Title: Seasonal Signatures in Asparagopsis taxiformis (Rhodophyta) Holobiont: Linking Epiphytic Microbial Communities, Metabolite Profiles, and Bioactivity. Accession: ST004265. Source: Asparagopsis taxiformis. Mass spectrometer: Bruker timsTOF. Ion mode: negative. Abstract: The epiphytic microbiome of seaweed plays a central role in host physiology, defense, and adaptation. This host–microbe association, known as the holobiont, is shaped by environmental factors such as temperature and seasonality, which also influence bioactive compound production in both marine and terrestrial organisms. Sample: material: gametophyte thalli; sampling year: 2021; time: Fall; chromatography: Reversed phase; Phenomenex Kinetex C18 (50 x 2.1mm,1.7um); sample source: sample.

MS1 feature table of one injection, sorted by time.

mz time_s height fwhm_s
406.7606 353 2.2e3 4
324.8364 353 1.9e3 4
446.6561 353 1.8e3 7
448.6543 353 1.8e3 5
514.6464 354 4.1e3 6
654.5080 354 3.5e3 7
538.6788 354 3.1e3 11
656.5057 354 2.9e3 10
652.5097 354 2.7e3 5
548.5662 354 1.6e3 4
512.6483 354 1.5e3 4
544.6551 355 4.2e3 7
540.6766 355 3.7e3 10
546.6533 355 3.4e3 5
542.6738 355 3.0e3 8
542.6590 355 3.0e3 6
285.2075 355 2.2e3 12
519.1428 355 1.6e3 4
652.9447 355 1.5e3 23
537.0009 356 2.5e3 10
650.5971 356 2.3e3 10
648.5989 356 2.2e3 20
652.5927 356 1.1e3 5
520.7384 357 4.4e3 6
524.7343 357 3.7e3 6
556.6744 357 2.5e3 6
578.6787 357 2.2e3 10
605.0275 357 2.2e3 32
433.1254 357 1.7e3 6
359.1611 357 1.6e3 4
778.9446 357 1.5e3 22
665.0495 357 1.1e3 17
560.6350 358 3.3e3 7
590.6436 358 3.2e3 4
592.6415 358 3.0e3 6
552.6792 358 3.0e3 7
472.7524 358 2.9e3 8
658.5021 358 2.9e3 11
554.6771 358 2.8e3 9
550.6813 358 2.0e3 4
